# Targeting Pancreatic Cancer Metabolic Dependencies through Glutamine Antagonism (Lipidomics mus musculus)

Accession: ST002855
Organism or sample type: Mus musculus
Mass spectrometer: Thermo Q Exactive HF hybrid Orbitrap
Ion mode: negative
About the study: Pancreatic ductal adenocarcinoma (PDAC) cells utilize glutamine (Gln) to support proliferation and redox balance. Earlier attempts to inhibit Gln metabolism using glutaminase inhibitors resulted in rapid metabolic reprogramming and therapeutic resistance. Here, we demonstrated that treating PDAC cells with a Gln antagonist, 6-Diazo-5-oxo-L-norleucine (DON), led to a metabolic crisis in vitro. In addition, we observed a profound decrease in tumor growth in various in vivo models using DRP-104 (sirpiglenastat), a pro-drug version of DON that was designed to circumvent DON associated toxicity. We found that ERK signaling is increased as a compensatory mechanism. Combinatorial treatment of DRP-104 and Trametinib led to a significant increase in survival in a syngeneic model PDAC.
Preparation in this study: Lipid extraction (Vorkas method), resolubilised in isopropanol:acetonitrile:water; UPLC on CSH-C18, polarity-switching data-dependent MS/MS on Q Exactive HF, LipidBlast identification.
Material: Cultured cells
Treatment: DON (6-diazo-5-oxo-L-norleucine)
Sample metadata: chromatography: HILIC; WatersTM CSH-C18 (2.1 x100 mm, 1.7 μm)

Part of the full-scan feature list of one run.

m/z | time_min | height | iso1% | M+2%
447.2710 | 19.51 | 3.1e4 | - | -
399.2138 | 19.51 | 3.1e4 | - | -
512.2713 | 19.51 | 3.1e4 | - | -
429.2607 | 19.51 | 3.1e4 | - | -
431.2652 | 19.51 | 3.1e4 | - | -
426.2346 | 19.51 | 3.1e4 | - | -
385.2234 | 19.51 | 3.0e4 | - | -
485.2606 | 19.51 | 3.0e4 | - | -
417.2609 | 19.51 | 3.0e4 | - | -
421.2557 | 19.51 | 2.9e4 | - | -
454.2296 | 19.51 | 2.9e4 | - | -
459.2711 | 19.51 | 2.9e4 | - | -
521.2716 | 19.51 | 2.9e4 | - | -
537.2917 | 19.51 | 2.9e4 | - | -
366.2497 | 19.51 | 2.9e4 | - | -
513.2919 | 19.51 | 2.8e4 | - | -
361.2347 | 19.51 | 2.8e4 | - | -
350.2186 | 19.51 | 2.8e4 | - | -
397.2345 | 19.51 | 2.8e4 | - | -
493.2405 | 19.51 | 2.8e4 | - | -
427.2547 | 19.51 | 2.8e4 | - | -
369.1923 | 19.51 | 2.8e4 | - | -
461.2869 | 19.51 | 2.7e4 | - | -
368.2079 | 19.51 | 2.7e4 | - | -
451.2662 | 19.51 | 2.7e4 | - | -
519.2924 | 19.51 | 2.6e4 | - | -
488.2867 | 19.51 | 2.6e4 | - | -
375.2502 | 19.51 | 2.6e4 | - | -
419.2765 | 19.51 | 2.6e4 | - | -
431.2763 | 19.51 | 2.5e4 | - | -
384.2392 | 19.51 | 2.5e4 | - | -
458.2762 | 19.51 | 2.4e4 | - | -
501.2824 | 19.51 | 2.4e4 | - | -
418.2811 | 19.51 | 2.4e4 | - | -
355.2238 | 19.51 | 2.4e4 | - | -
484.2762 | 19.51 | 2.4e4 | - | -
399.2503 | 19.51 | 2.3e4 | - | -
507.2922 | 19.51 | 2.3e4 | - | -
432.2347 | 19.51 | 2.1e4 | - | -
360.1666 | 19.54 | 6.9e4 | - | -
361.1506 | 19.54 | 6.9e4 | - | -
418.2085 | 19.54 | 6.8e4 | - | -
388.1981 | 19.54 | 6.7e4 | - | -
353.1818 | 19.54 | 6.6e4 | - | -
435.2237 | 19.54 | 6.5e4 | - | -
450.2346 | 19.54 | 6.5e4 | - | -
389.1820 | 19.54 | 6.4e4 | - | -
423.2239 | 19.54 | 6.4e4 | - | -
403.1974 | 19.54 | 6.1e4 | - | -
375.1662 | 19.54 | 5.9e4 | - | -
446.2398 | 19.54 | 5.9e4 | - | -
432.2240 | 19.54 | 5.9e4 | - | -
449.2395 | 19.54 | 5.9e4 | - | -
370.1872 | 19.54 | 5.8e4 | - | -
416.2293 | 19.54 | 5.7e4 | - | -
433.2081 | 19.54 | 5.7e4 | - | -
448.2191 | 19.54 | 5.7e4 | - | -
404.1928 | 19.54 | 5.6e4 | - | -
395.1923 | 19.54 | 5.4e4 | - | -
390.1774 | 19.54 | 5.4e4 | - | -
375.2137 | 19.54 | 5.4e4 | - | -
492.2452 | 19.54 | 5.3e4 | - | -
462.2348 | 19.54 | 5.3e4 | - | -
387.2140 | 19.54 | 5.2e4 | - | -
460.2555 | 19.54 | 5.2e4 | - | -
476.2501 | 19.54 | 5.2e4 | - | -
436.2188 | 19.54 | 5.2e4 | - | -
380.1927 | 19.54 | 5.2e4 | - | -
422.2035 | 19.54 | 5.1e4 | - | -
460.2193 | 19.54 | 5.1e4 | - | -
372.1666 | 19.54 | 5.1e4 | - | -
417.2246 | 19.54 | 5.0e4 | - | -
384.2030 | 19.54 | 5.0e4 | - | -
407.1924 | 19.54 | 4.9e4 | - | -
434.2033 | 19.54 | 4.9e4 | - | -
416.1928 | 19.54 | 4.9e4 | - | -
419.1926 | 19.54 | 4.8e4 | - | -
504.2816 | 19.54 | 4.8e4 | - | -
465.2342 | 19.54 | 4.8e4 | - | -
447.2350 | 19.54 | 4.8e4 | - | -
393.1769 | 19.54 | 4.8e4 | - | -
506.2606 | 19.54 | 4.7e4 | - | -
400.1979 | 19.54 | 4.7e4 | - | -
482.2607 | 19.54 | 4.7e4 | - | -
433.2193 | 19.54 | 4.7e4 | - | -
451.2189 | 19.54 | 4.7e4 | - | -
412.2341 | 19.54 | 4.6e4 | - | -
479.2500 | 19.54 | 4.6e4 | - | -
373.1982 | 19.54 | 4.6e4 | - | -
477.2454 | 19.54 | 4.6e4 | - | -
410.2033 | 19.54 | 4.5e4 | - | -
439.2187 | 19.54 | 4.5e4 | - | -
403.2088 | 19.54 | 4.5e4 | - | -
379.1611 | 19.54 | 4.5e4 | - | -
524.2713 | 19.54 | 4.5e4 | - | -
354.1924 | 19.54 | 4.5e4 | - | -
371.2186 | 19.54 | 4.5e4 | - | -
483.2449 | 19.54 | 4.5e4 | - | -
490.2660 | 19.54 | 4.4e4 | - | -
428.2291 | 19.54 | 4.4e4 | - | -
